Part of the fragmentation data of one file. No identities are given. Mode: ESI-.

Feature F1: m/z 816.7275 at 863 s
96.9695 ... 100
548.7341 ... 39
584.7481 ... 30
566.7361 ... 28
216.9297 ... 25
530.0259 ... 22
176.9692 ... 22
274.7321 ... 22
449.7733 ... 21
89.0405 ... 19

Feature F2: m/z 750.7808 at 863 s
456.8475 ... 100
96.9698 ... 53
194.9472 ... 50
420.8248 ... 45
438.8365 ... 38
176.9364 ... 32
216.9287 ... 31
402.8164 ... 12
318.8757 ... 12
336.8875 ... 12
198.9177 ... 10
292.9255 ... 7
340.8579 ... 7
435.7852 ... 6
405.9850 ... 6
78.9586 ... 5
71.0875 ... 5

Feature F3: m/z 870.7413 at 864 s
96.9696 ... 100
576.8062 ... 79
460.8167 ... 75
442.8068 ... 71
194.9469 ... 70
478.8268 ... 35
176.9357 ... 27
347.3615 ... 18
72.0153 ... 16
107.8450 ... 14

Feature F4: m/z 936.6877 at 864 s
704.7070 ... 100
668.6799 ... 96
686.6979 ... 92
96.9694 ... 87
859.8561 ... 78
538.1213 ... 74
670.6339 ... 69
704.1956 ... 66
581.0203 ... 64
126.1420 ... 63
163.9708 ... 62
129.9132 ... 56

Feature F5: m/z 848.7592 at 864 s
456.8501 ... 100
194.9467 ... 78
96.9697 ... 54
176.9362 ... 51
438.8384 ... 21
513.1477 ... 15
236.7813 ... 15
542.4329 ... 14

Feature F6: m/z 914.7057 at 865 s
566.7384 ... 100
96.9695 ... 88
602.7563 ... 42
584.7508 ... 41
805.4521 ... 30
869.9650 ... 30
646.7020 ... 30
671.3607 ... 28
135.0028 ... 23
191.0137 ... 23
87.9064 ... 22
200.7951 ... 20
67.9124 ... 19

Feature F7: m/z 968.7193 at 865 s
576.8062 ... 100
96.9696 ... 39
194.9466 ... 34
176.9366 ... 33
478.8282 ... 25
276.0495 ... 17
397.1830 ... 16
99.0365 ... 15
147.0939 ... 15
83.8672 ... 15

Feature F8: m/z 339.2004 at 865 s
339.2003 ... 100
302.8715 ... 3
78.9587 ... 3
96.9697 ... 2

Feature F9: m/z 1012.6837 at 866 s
96.9694 ... 100
566.7435 ... 90
682.7302 ... 63
584.7389 ... 61
529.9833 ... 56
359.0575 ... 55
176.9363 ... 53
363.7893 ... 52
342.6656 ... 46
543.2463 ... 45
653.8028 ... 45
125.9588 ... 44

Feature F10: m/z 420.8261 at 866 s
80.9650 ... 100
91.3171 ... 46
135.3477 ... 23
107.3737 ... 21
67.3761 ... 20
400.6908 ... 19
67.6240 ... 18
54.6614 ... 17
68.8169 ... 17
51.5374 ... 16
50.4914 ... 16
79.0735 ... 15

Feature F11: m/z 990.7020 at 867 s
598.7856 ... 100
96.9694 ... 88
176.9358 ... 44
544.7576 ... 39
460.0637 ... 32
733.6246 ... 26
562.7692 ... 25
78.9587 ... 23
134.0537 ... 22
221.8168 ... 22
613.9243 ... 21
77.9500 ... 20

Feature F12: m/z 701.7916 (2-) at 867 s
194.9468 ... 100
96.9697 ... 89
718.7502 ... 71
176.9365 ... 57
620.7715 ... 29
216.9286 ... 15
584.7485 ... 14
602.7632 ... 13
816.7208 ... 12
682.7272 ... 11
1222.7379 ... 10
664.7104 ... 9
646.7012 ... 9
832.8796 ... 8
314.9050 ... 8
198.9159 ... 8
124.1117 ... 7
770.4286 ... 7
155.0962 ... 7
207.0796 ... 7
149.1062 ... 7
114.5583 ... 6

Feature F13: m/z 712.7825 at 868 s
96.9696 ... 100
194.9469 ... 58
176.9362 ... 46
154.9377 ... 11
635.5735 ... 10
424.7294 ... 10
265.1043 ... 9
125.0684 ... 9
113.0028 ... 9
400.4464 ... 9
231.8742 ... 8
78.9587 ... 8

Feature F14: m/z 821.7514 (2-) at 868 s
194.9468 ... 100
176.9354 ... 92
958.6693 ... 58
860.6909 ... 24
726.6989 ... 23
806.6525 ... 22
842.6800 ... 21
824.6606 ... 21
987.0694 ... 16
198.9179 ... 15
216.9293 ... 12
277.2791 ... 12
167.8391 ... 10
170.9173 ... 10
127.7950 ... 8
117.5119 ... 8

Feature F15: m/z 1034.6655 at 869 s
96.9699 ... 100
686.6907 ... 78
740.7327 ... 77
260.0372 ... 51
668.6916 ... 50
194.9468 ... 49
503.4098 ... 49
118.0335 ... 46
424.4897 ... 45

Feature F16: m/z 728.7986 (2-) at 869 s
336.8869 ... 100
194.9464 ... 52
434.8646 ... 49
576.8074 ... 22
318.8760 ... 21
478.8268 ... 18
176.9358 ... 14
456.8433 ... 13
314.9079 ... 12
377.4430 ... 11

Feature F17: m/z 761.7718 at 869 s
194.9473 ... 100
96.9696 ... 80
176.9360 ... 28
665.0174 ... 16
82.9147 ... 14
336.3109 ... 13
78.9584 ... 13
333.3831 ... 12
250.8348 ... 11
371.9875 ... 10
304.1184 ... 10

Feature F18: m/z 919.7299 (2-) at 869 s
194.9463 ... 100
576.8085 ... 81
958.6698 ... 77
176.9362 ... 34
741.6131 ... 33
860.6938 ... 27
824.6706 ... 25
1332.8606 ... 22
1057.4758 ... 22
1448.1216 ... 20
1416.2362 ... 19
345.0136 ... 16
355.9101 ... 16
267.3070 ... 15
184.8978 ... 15
418.7816 ... 14
297.1799 ... 13
227.3167 ... 13
181.3880 ... 12
192.9905 ... 11
239.5664 ... 11
183.9744 ... 10
162.4634 ... 9

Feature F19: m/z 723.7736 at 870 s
96.9697 ... 100
176.9364 ... 69
194.9466 ... 54
78.9588 ... 22
216.9288 ... 22
198.9177 ... 16
104.9995 ... 11
119.9486 ... 11
71.9662 ... 9

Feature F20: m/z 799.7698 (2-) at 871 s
194.9472 ... 100
816.7288 ... 83
718.7448 ... 79
176.9359 ... 25
620.7729 ... 13
602.7598 ... 12
652.4128 ... 12
212.8855 ... 9
203.0257 ... 8
197.0296 ... 8
136.9418 ... 8
138.6197 ... 7
133.2822 ... 7
132.5989 ... 7
130.1202 ... 6
121.2948 ... 6

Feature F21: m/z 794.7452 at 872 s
96.9696 ... 100
544.7577 ... 89
526.7424 ... 59
562.7685 ... 59
580.7787 ... 55
216.9293 ... 43
598.7827 ... 42
500.8129 ... 27
198.9182 ... 27
464.7896 ... 25
194.9472 ... 21
78.9589 ... 16
412.9014 ... 16
482.8042 ... 15
534.3793 ... 15
658.6664 ... 14
135.8692 ... 13
425.7171 ... 13
299.3656 ... 13
87.1024 ... 11

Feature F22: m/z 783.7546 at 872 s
96.9696 ... 100
176.9364 ... 50
194.9465 ... 42
216.9290 ... 19
198.9191 ... 17
78.9587 ... 17
461.9059 ... 11
541.9738 ... 11
273.2256 ... 10
220.0018 ... 10
85.8744 ... 10
213.7910 ... 10
115.0871 ... 9

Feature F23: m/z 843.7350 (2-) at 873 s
176.9362 ... 100
194.9465 ... 98
198.9177 ... 87
216.9283 ... 58
1002.6329 ... 44
984.6265 ... 43
1590.6954 ... 39
589.7825 ... 38
941.7194 ... 33
850.6309 ... 27
272.4880 ... 24
572.7655 ... 24
289.2511 ... 23
190.5416 ... 20
210.9306 ... 18
137.8064 ... 18
188.4304 ... 17
117.7316 ... 15
135.1005 ... 14

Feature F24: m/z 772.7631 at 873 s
442.8071 ... 100
478.8295 ... 77
460.8204 ... 76
96.9697 ... 65
424.7990 ... 45
176.9362 ... 39
194.9467 ... 37
522.7738 ... 25
216.9284 ... 24
576.8087 ... 13
78.9587 ... 10
540.7872 ... 10
198.9186 ... 10
318.8781 ... 8
703.6780 ... 7
300.8658 ... 7
450.5067 ... 6
522.6845 ... 6
420.8233 ... 6
417.1571 ... 6
647.4894 ... 6
509.1317 ... 6
218.9068 ... 6
95.8734 ... 5
75.9414 ... 5
84.9731 ... 5

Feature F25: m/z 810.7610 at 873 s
194.9464 ... 100
96.9693 ... 86
176.9368 ... 57
734.7650 ... 13
347.7080 ... 12
423.2550 ... 11
201.7703 ... 10

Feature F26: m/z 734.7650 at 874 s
96.9698 ... 100
194.9475 ... 37
176.9362 ... 30
216.9296 ... 14
78.9588 ... 13
198.9177 ... 9
300.8658 ... 8
255.7782 ... 7
97.0327 ... 7
429.7558 ... 6
107.9521 ... 6
79.0069 ... 6

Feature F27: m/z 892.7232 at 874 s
598.7834 ... 100
96.9698 ... 77
544.7564 ... 76
580.7800 ... 58
194.9471 ... 53
526.7464 ... 45
176.9357 ... 41
198.9175 ... 24
216.9285 ... 24
562.7692 ... 20
78.9586 ... 13
544.0773 ... 11
321.3670 ... 11
361.8547 ... 10
66.9234 ... 9

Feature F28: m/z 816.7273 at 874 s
96.9697 ... 100
602.7552 ... 43
566.7395 ... 39
198.9186 ... 36
548.7264 ... 35
584.7505 ... 31
78.9590 ... 29
620.7678 ... 26
592.0441 ... 23
299.3435 ... 22
506.3326 ... 22
469.5370 ... 21
504.7833 ... 21
684.2653 ... 20
297.0214 ... 18
91.1157 ... 17

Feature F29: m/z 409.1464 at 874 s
311.1692 ... 100
312.1718 ... 4
95.0891 ... 3
96.0605 ... 3
58.0611 ... 3

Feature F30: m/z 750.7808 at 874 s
456.8477 ... 100
420.8257 ... 78
194.9471 ... 65
96.9697 ... 60
438.8376 ... 47
176.9361 ... 35
318.8770 ... 33
216.9282 ... 30
336.8866 ... 11
198.9190 ... 10
78.9590 ... 10
402.8131 ... 9
239.1591 ... 6
676.1851 ... 6
728.4398 ... 6
183.0723 ... 6
226.9544 ... 5
73.9566 ... 5

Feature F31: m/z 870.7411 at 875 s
442.8082 ... 100
194.9471 ... 87
96.9699 ... 82
576.8064 ... 67
460.8186 ... 59
176.9365 ... 52
478.8286 ... 47
836.0428 ... 16
336.8901 ... 15
558.7983 ... 15
761.5659 ... 14
561.2927 ... 13
127.1127 ... 12
488.8618 ... 12
345.6874 ... 12

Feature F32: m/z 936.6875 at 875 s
668.6876 ... 100
686.7001 ... 100
96.9700 ... 98
650.6743 ... 43
78.9588 ... 41
464.3198 ... 32
704.7114 ... 31
155.1600 ... 27
131.9329 ... 26

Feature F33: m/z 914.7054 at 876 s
96.9696 ... 100
584.7453 ... 83
566.7363 ... 79
620.7750 ... 37
602.7588 ... 36
664.7133 ... 34
682.7310 ... 26
78.9588 ... 25
544.7576 ... 24
733.7795 ... 23
826.3270 ... 20
906.2836 ... 19
176.9352 ... 18
81.0305 ... 16
70.9332 ... 15

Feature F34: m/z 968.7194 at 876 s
96.9695 ... 100
194.9467 ... 75
576.8044 ... 72
460.8171 ... 31
478.8290 ... 30
176.9368 ... 26
442.8041 ... 15
247.8909 ... 15
198.9827 ... 14
118.1261 ... 13
102.0919 ... 13
169.9191 ... 12

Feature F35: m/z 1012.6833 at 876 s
96.9696 ... 100
216.9292 ... 47
620.7700 ... 39
584.7418 ... 36
718.7474 ... 36
566.7399 ... 35
700.7382 ... 32
194.9464 ... 30
338.9122 ... 26
87.9619 ... 25
115.9710 ... 24
78.9586 ... 23
179.7960 ... 22

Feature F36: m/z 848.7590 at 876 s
194.9469 ... 100
456.8458 ... 89
96.9697 ... 75
420.8273 ... 31
176.9361 ... 31
438.8351 ... 29
78.9588 ... 18
425.0782 ... 15
600.5228 ... 15
145.8918 ... 14
164.2155 ... 13
287.6852 ... 13
121.9961 ... 12
75.0118 ... 12
96.1024 ... 12

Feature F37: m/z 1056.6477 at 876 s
96.9700 ... 100
744.7007 ... 45
194.9471 ... 39
99.7365 ... 27
126.6415 ... 25
254.3498 ... 25
74.4785 ... 24
76.1785 ... 22

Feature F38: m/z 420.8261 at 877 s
80.9649 ... 100
402.8140 ... 24
234.0637 ... 17
224.2506 ... 16

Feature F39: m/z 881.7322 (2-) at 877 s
194.9468 ... 100
980.6459 ... 91
176.9358 ... 62
216.9283 ... 29
587.7910 ... 29
1078.6405 ... 27
1421.8004 ... 21
198.9186 ... 21
598.4734 ... 19
924.3327 ... 18
306.7939 ... 17
165.8525 ... 11

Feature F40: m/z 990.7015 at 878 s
598.7866 ... 100
562.7698 ... 91
544.7554 ... 49
96.9696 ... 44
176.9364 ... 44
194.9467 ... 32
846.0575 ... 31
569.2755 ... 30
500.1442 ... 28
316.7814 ... 26

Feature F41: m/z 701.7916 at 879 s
96.9697 ... 100
194.9468 ... 69
176.9364 ... 53
216.9272 ... 12
228.1070 ... 10
110.9796 ... 7

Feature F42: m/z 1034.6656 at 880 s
704.7107 ... 100
96.9695 ... 77
740.7271 ... 74
331.8032 ... 59
120.0901 ... 49
110.1271 ... 43

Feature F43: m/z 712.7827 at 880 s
176.9361 ... 100
96.9696 ... 87
194.9465 ... 65
618.4774 ... 15
216.9284 ... 13
633.8961 ... 12
161.1953 ... 12

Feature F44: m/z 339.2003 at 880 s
339.2001 ... 100
218.9344 ... 2
302.8711 ... 2
198.9182 ... 2
247.0988 ... 2
216.8581 ... 2
263.1198 ... 2
136.1525 ... 2
65.0871 ... 2

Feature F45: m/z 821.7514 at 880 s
96.9697 ... 100
194.9469 ... 60
176.9365 ... 55
537.5876 ... 15
782.8774 ... 14
105.0654 ... 13
99.0916 ... 12
313.7868 ... 12
64.0163 ... 11
82.0082 ... 11

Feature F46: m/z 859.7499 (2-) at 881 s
194.9468 ... 100
838.7099 ... 80
740.7290 ... 63
176.9357 ... 61
936.6852 ... 59
722.7169 ... 20
893.1260 ... 15
350.7180 ... 12
170.7993 ... 12
216.9280 ... 12
318.5867 ... 11
262.2774 ... 10
196.6162 ... 10
215.2774 ... 9
143.6654 ... 9

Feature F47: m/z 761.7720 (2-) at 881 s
194.9470 ... 100
176.9366 ... 99
838.7088 ... 67
740.7307 ... 27
704.7058 ... 24
686.6987 ... 20
718.7625 ... 19
722.7296 ... 18
575.8970 ... 14
216.9292 ... 13
1002.4868 ... 13
211.9716 ... 13
183.7652 ... 12
129.1794 ... 12
386.0969 ... 12
118.3121 ... 10

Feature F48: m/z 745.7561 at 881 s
96.9696 ... 100
198.9184 ... 28
194.9468 ... 22
216.9283 ... 19
176.9375 ... 16
679.6175 ... 16
76.9827 ... 16
634.4540 ... 15
96.8672 ... 13
72.9992 ... 12

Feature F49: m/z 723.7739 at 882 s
96.9695 ... 100
194.9471 ... 53
176.9359 ... 42
216.9283 ... 12
198.9175 ... 12
584.5535 ... 11
111.0023 ... 9
159.0680 ... 8
171.8375 ... 8

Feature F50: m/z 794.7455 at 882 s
96.9696 ... 100
544.7493 ... 85
526.7432 ... 80
580.7775 ... 60
464.7898 ... 57
562.7650 ... 52
216.9284 ... 24
78.9586 ... 23
194.9465 ... 22
176.9370 ... 18
598.7933 ... 16
544.6742 ... 15
198.9183 ... 13
257.3081 ... 12

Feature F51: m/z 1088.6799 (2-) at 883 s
598.7844 ... 100
696.7656 ... 90
647.7773 ... 85
1929.3523 ... 27
194.9464 ... 24
686.7318 ... 19
539.6840 ... 17
452.1350 ... 15
168.2680 ... 12

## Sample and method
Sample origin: Homo sapiens
MS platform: Thermo Q Exactive Orbitrap
Sample: extract: butanol-methanol (1:1); method: negative polarity, reversed-phase C18; strain: LNCaP AI; material: LNCaP AI cells; chromatography: Reversed phase; Acquity CSH C18 (100 x 2.1mm, 1.7um)
Title: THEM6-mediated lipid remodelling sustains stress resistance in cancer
